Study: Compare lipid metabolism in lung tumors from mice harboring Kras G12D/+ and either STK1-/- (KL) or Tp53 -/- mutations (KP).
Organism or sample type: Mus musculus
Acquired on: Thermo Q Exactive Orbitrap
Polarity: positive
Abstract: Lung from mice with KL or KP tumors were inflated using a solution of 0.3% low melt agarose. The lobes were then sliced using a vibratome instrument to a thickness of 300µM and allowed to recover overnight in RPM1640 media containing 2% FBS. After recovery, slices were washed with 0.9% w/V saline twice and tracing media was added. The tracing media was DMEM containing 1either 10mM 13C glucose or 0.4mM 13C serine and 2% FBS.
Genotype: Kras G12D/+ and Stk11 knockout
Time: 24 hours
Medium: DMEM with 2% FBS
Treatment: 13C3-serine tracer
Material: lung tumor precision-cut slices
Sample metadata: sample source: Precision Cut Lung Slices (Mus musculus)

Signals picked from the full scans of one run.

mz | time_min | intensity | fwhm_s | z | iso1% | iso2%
862.821 | 11.45 | 8.0e5 | 8 | - | - | -
1492.039 | 11.45 | 7.7e5 | 4 | 1 | 67 | -
890.583 | 11.46 | 3.2e6 | 5 | 1 | 32 | -
835.621 | 11.46 | 2.4e6 | 4 | 1 | 42 | -
1585.102 | 11.46 | 2.3e6 | 8 | - | - | -
1608.099 | 11.46 | 2.0e6 | 6 | 1 | 97 | -
850.558 | 11.46 | 8.0e5 | 5 | - | - | -
829.678 | 11.46 | 7.7e5 | 4 | - | - | -
794.509 | 11.46 | 7.5e5 | 3 | - | - | -
540.498 | 11.46 | 7.5e5 | 5 | - | - | -
666.507 | 11.46 | 6.7e5 | 5 | - | - | -
825.693 | 11.46 | 6.6e5 | 5 | - | - | -
802.535 | 11.47 | 2.8e6 | 5 | 1 | 51 | -
646.582 | 11.47 | 2.5e6 | 4 | 1 | 47 | -
823.748 | 11.47 | 2.0e6 | 19 | - | - | -
1255.788 | 11.47 | 1.6e6 | 4 | 1 | 72 | -
1453.100 | 11.47 | 1.4e6 | 4 | 1 | 87 | 38
944.769 | 11.47 | 7.1e5 | 8 | - | - | -
563.539 | 11.47 | 6.8e5 | 5 | - | - | -
547.402 | 11.47 | 5.9e5 | 3 | - | - | -
688.528 | 11.48 | 2.0e6 | 7 | 1 | 48 | -
818.592 | 11.48 | 1.8e6 | 7 | - | - | -
894.600 | 11.48 | 1.7e6 | 4 | 1 | 53 | -
691.574 | 11.48 | 1.6e6 | 3 | - | - | -
722.563 | 11.48 | 1.5e6 | 3 | - | - | -
946.785 | 11.48 | 1.0e6 | 7 | - | - | -
724.527 | 11.48 | 7.3e5 | 7 | 1 | 53 | -
838.558 | 11.49 | 4.1e6 | 8 | - | - | -
1634.114 | 11.49 | 3.1e6 | 4 | 1 | 82 | -
637.555 | 11.49 | 2.1e6 | 4 | 1 | 35 | -
897.584 | 11.49 | 2.0e6 | 5 | 1 | 76 | -
1479.115 | 11.49 | 1.9e6 | 4 | 1 | 78 | 48
842.571 | 11.49 | 1.4e6 | 5 | - | - | -
1503.114 | 11.49 | 1.0e6 | 4 | 1 | 69 | -
735.553 | 11.49 | 6.2e5 | 11 | - | - | -
1596.100 | 11.49 | 9.3e5 | 4 | 1 | 83 | 60
900.551 | 11.49 | 6.6e5 | 4 | - | - | -
1581.136 | 11.50 | 2.9e6 | 3 | 1 | 113 | 69
1426.135 | 11.50 | 2.0e6 | 3 | 1 | 85 | 47
864.639 | 11.50 | 1.7e6 | 3 | - | - | -
1457.105 | 11.50 | 1.3e6 | 3 | 1 | 102 | -
838.595 | 11.50 | 1.1e6 | 4 | 1 | 47 | -
676.490 | 11.50 | 7.7e5 | 4 | - | - | -
1658.114 | 11.50 | 7.6e5 | 4 | 1 | 110 | 94
1421.106 | 11.51 | 6.5e6 | 3 | 1 | 97 | 50
741.526 | 11.51 | 1.2e6 | 8 | - | - | -
1573.107 | 11.51 | 9.8e5 | 5 | - | - | -
685.563 | 11.51 | 9.4e5 | 5 | - | - | -
722.548 | 11.51 | 9.2e5 | 3 | - | - | -
636.496 | 11.51 | 6.8e5 | 4 | - | - | -
1482.109 | 11.51 | 6.7e5 | 3 | - | - | -
1557.135 | 11.52 | 5.0e6 | 3 | 1 | 104 | 59
681.523 | 11.52 | 4.2e6 | 4 | 1 | 43 | -
1507.120 | 11.52 | 3.6e6 | 4 | 1 | 93 | 55
1610.113 | 11.52 | 2.6e6 | 5 | 1 | 95 | 65
841.568 | 11.52 | 1.9e6 | 6 | - | - | -
1636.121 | 11.52 | 1.9e6 | 5 | 1 | 36 | -
1441.072 | 11.52 | 1.5e6 | 3 | 1 | 97 | 76
814.595 | 11.52 | 1.4e6 | 5 | - | - | -
1393.110 | 11.52 | 1.1e6 | 3 | 1 | 114 | -
614.558 | 11.52 | 1.0e6 | 3 | - | - | -
729.590 | 11.52 | 1.0e6 | 3 | - | - | -
646.481 | 11.52 | 7.4e5 | 4 | - | - | -
1548.101 | 11.52 | 6.0e5 | 3 | - | - | -
712.526 | 11.53 | 6.3e6 | 4 | 1 | 45 | -
1586.111 | 11.53 | 2.2e6 | 4 | 1 | 59 | 32
836.521 | 11.53 | 1.8e6 | 3 | 1 | 50 | -
1418.077 | 11.53 | 1.6e6 | 2 | - | - | -
613.555 | 11.53 | 1.5e6 | 5 | - | - | -
865.643 | 11.53 | 1.2e6 | 3 | - | - | -
1516.112 | 11.53 | 1.1e6 | 5 | - | - | -
1533.136 | 11.54 | 2.8e6 | 3 | 1 | 105 | 50
1584.100 | 11.54 | 2.3e6 | 8 | - | - | -
776.580 | 11.54 | 2.1e6 | 4 | - | - | -
1396.075 | 11.54 | 1.4e6 | 5 | 1 | 60 | -
1540.111 | 11.54 | 9.4e5 | 9 | - | - | -
751.548 | 11.54 | 8.0e5 | 5 | - | - | -
1424.067 | 11.55 | 6.1e6 | 5 | 1 | 80 | 30
579.534 | 11.55 | 5.1e6 | 4 | 1 | 48 | -
661.527 | 11.55 | 4.3e6 | 5 | 1 | 43 | -
768.573 | 11.55 | 1.8e6 | 5 | - | - | -
1421.039 | 11.55 | 1.4e6 | 8 | - | - | -
810.575 | 11.55 | 7.7e5 | 3 | - | - | -
700.573 | 11.56 | 5.4e6 | 6 | 1 | 43 | 29
1498.083 | 11.56 | 2.8e6 | 6 | 1 | 96 | -
762.542 | 11.56 | 1.4e6 | 6 | - | - | -
520.508 | 11.56 | 1.2e6 | 3 | - | - | -
1419.069 | 11.56 | 9.0e5 | 4 | - | - | -
682.561 | 11.56 | 2.6e6 | 7 | - | - | -
1367.057 | 11.56 | 1.4e6 | 4 | - | - | -
1417.084 | 11.57 | 4.7e6 | 5 | - | - | -
772.548 | 11.57 | 1.3e6 | 7 | - | - | -
711.119 | 11.57 | 7.5e5 | 5 | - | - | -
882.605 | 11.58 | 9.4e5 | 5 | - | - | -
670.480 | 11.60 | 3.5e6 | 5 | - | - | -
744.494 | 11.60 | 1.9e6 | 4 | - | - | -
1070.793 | 11.60 | 1.3e6 | 5 | - | - | -
1420.075 | 11.60 | 1.1e6 | 5 | - | - | -
1376.010 | 11.60 | 8.7e5 | 5 | - | - | -
1434.051 | 11.61 | 2.5e6 | 7 | 1 | 90 | -
1444.036 | 11.62 | 5.0e6 | 4 | 1 | 118 | 49
1474.083 | 11.62 | 3.1e6 | 5 | 1 | 108 | -
812.521 | 11.62 | 2.4e6 | 6 | - | - | -
932.621 | 11.62 | 1.7e6 | 3 | - | - | -
1518.053 | 11.62 | 8.5e5 | 6 | - | - | -
1450.083 | 11.63 | 6.9e6 | 5 | 1 | 86 | -
1495.057 | 11.63 | 1.9e6 | 4 | - | - | -
1426.027 | 11.63 | 1.8e6 | 3 | - | - | -
865.579 | 11.63 | 1.2e6 | 7 | - | - | -
1470.088 | 11.63 | 2.4e6 | 3 | 1 | 67 | -
1586.115 | 11.63 | 2.1e6 | 4 | - | - | -
1370.022 | 11.63 | 2.0e6 | 3 | 1 | 90 | -
765.585 | 11.63 | 1.2e6 | 3 | - | - | -
578.522 | 11.63 | 1.1e6 | 4 | - | - | -
789.545 | 11.63 | 8.6e5 | 4 | - | - | -
714.541 | 11.64 | 4.2e6 | 8 | 1 | 61 | -
1483.093 | 11.64 | 4.1e6 | 3 | 1 | 80 | 42
655.566 | 11.64 | 2.2e6 | 5 | 1 | 43 | -
814.559 | 11.64 | 1.7e6 | 4 | - | - | -
1588.124 | 11.64 | 1.6e6 | 4 | - | - | -
1420.035 | 11.64 | 1.6e6 | 7 | - | - | -
817.569 | 11.64 | 1.5e6 | 3 | - | - | -
813.526 | 11.64 | 1.2e6 | 6 | - | - | -
575.503 | 11.64 | 9.8e5 | 7 | - | - | -
880.585 | 11.65 | 5.8e6 | 4 | 1 | 51 | -
777.564 | 11.65 | 5.5e6 | 4 | 1 | 52 | -
720.495 | 11.65 | 5.2e6 | 4 | 1 | 48 | -
1563.118 | 11.65 | 3.6e6 | 3 | 1 | 60 | -
736.584 | 11.65 | 3.0e6 | 3 | 1 | 44 | -
818.569 | 11.65 | 2.8e6 | 4 | 1 | 49 | -
895.757 | 11.65 | 2.7e6 | 4 | - | - | -
678.543 | 11.65 | 2.5e6 | 3 | 1 | 57 | -
657.235 | 11.65 | 1.8e6 | 2 | - | - | -
836.542 | 11.65 | 1.6e6 | 5 | - | - | -
1500.093 | 11.65 | 1.5e6 | 9 | 1 | 71 | -
1446.090 | 11.65 | 1.4e6 | 2 | - | - | -
841.569 | 11.65 | 1.1e6 | 4 | - | - | -
696.496 | 11.66 | 6.8e6 | 4 | 1 | 43 | -
543.547 | 11.66 | 4.9e6 | 4 | 1 | 38 | -
1476.097 | 11.66 | 3.0e6 | 7 | 1 | 83 | 54
1470.052 | 11.66 | 2.3e6 | 4 | 1 | 93 | -
1447.093 | 11.66 | 2.2e6 | 3 | 1 | 64 | -
723.516 | 11.66 | 1.4e6 | 3 | - | - | -
766.593 | 11.66 | 1.2e6 | 4 | - | - | -
1520.068 | 11.66 | 1.2e6 | 3 | - | - | -
1460.069 | 11.66 | 1.2e6 | 3 | - | - | -
525.537 | 11.67 | 6.0e6 | 3 | 1 | 42 | -
1435.121 | 11.67 | 4.9e6 | 5 | 1 | 91 | -
716.558 | 11.67 | 4.1e6 | 4 | 1 | 44 | -
518.493 | 11.67 | 2.5e6 | 5 | 1 | 37 | -
1428.039 | 11.67 | 1.2e6 | 6 | - | - | -
1509.110 | 11.68 | 3.2e6 | 3 | 1 | 76 | -
1461.135 | 11.68 | 1.8e6 | 3 | 1 | 58 | -
1472.105 | 11.68 | 1.5e6 | 6 | 1 | 139 | -
1541.124 | 11.68 | 1.5e6 | 4 | - | - | -
740.523 | 11.69 | 4.5e6 | 4 | 1 | 46 | -
536.503 | 11.69 | 2.7e6 | 6 | - | - | -
1429.045 | 11.69 | 2.1e6 | 4 | - | - | -
702.505 | 11.69 | 7.7e5 | 4 | - | - | -
1472.064 | 11.69 | 2.1e6 | 6 | - | - | -
1109.818 | 11.70 | 1.6e6 | 6 | - | - | -
770.510 | 11.71 | 2.5e6 | 5 | - | - | -
1411.121 | 11.72 | 1.2e6 | 3 | - | - | -
1523.113 | 11.73 | 1.2e6 | 5 | - | - | -
1110.319 | 11.74 | 1.4e6 | 4 | - | - | -
1503.114 | 11.74 | 9.5e5 | 2 | - | - | -
704.593 | 11.75 | 1.3e6 | 3 | - | - | -
737.389 | 11.75 | 1.1e6 | 5 | - | - | -
856.583 | 11.76 | 3.2e6 | 5 | 1 | 63 | -
1455.110 | 11.76 | 1.4e6 | 3 | - | - | -
790.558 | 11.76 | 4.0e6 | 10 | 1 | 69 | 55
770.569 | 11.76 | 3.0e6 | 6 | 1 | 56 | -
549.487 | 11.76 | 2.0e6 | 5 | - | - | -
790.574 | 11.76 | 1.8e6 | 8 | 1 | 60 | -
820.738 | 11.77 | 6.8e6 | 5 | - | - | -
794.570 | 11.77 | 3.8e6 | 7 | 1 | 60 | -
822.599 | 11.78 | 2.8e6 | 4 | 1 | 68 | -
742.574 | 11.78 | 2.0e6 | 4 | - | - | -
822.744 | 11.78 | 1.3e6 | 5 | - | - | -
1512.154 | 11.79 | 3.1e6 | 3 | 1 | 51 | -
717.590 | 11.80 | 4.3e6 | 5 | 1 | 47 | -
1572.131 | 11.80 | 1.8e6 | 3 | - | - | -
704.559 | 11.80 | 1.3e6 | 6 | - | - | -
1496.067 | 11.81 | 4.7e6 | 5 | 1 | 105 | -
1563.119 | 11.81 | 3.0e6 | 2 | - | - | -
747.601 | 11.81 | 1.3e6 | 2 | - | - | -
945.772 | 11.81 | 1.1e6 | 6 | - | - | -
768.553 | 11.82 | 1.9e6 | 5 | - | - | -
1488.099 | 11.83 | 5.7e6 | 6 | - | - | -
1586.114 | 11.83 | 1.1e6 | 5 | - | - | -
1496.108 | 11.83 | 1.5e6 | 4 | 1 | 132 | -
786.580 | 11.84 | 6.4e6 | 7 | - | - | -
1570.080 | 11.84 | 4.9e6 | 4 | 1 | 117 | 74
692.549 | 11.85 | 1.5e6 | 2 | - | - | -
1548.135 | 11.85 | 1.2e6 | 6 | - | - | -
804.551 | 11.86 | 5.0e6 | 10 | 1 | 61 | -
1472.107 | 11.87 | 3.6e6 | 6 | 1 | 99 | -
1448.106 | 11.88 | 6.8e6 | 5 | 1 | 92 | -
724.517 | 11.89 | 2.8e6 | 2 | - | - | -
1504.074 | 11.89 | 2.4e6 | 4 | 1 | 76 | -
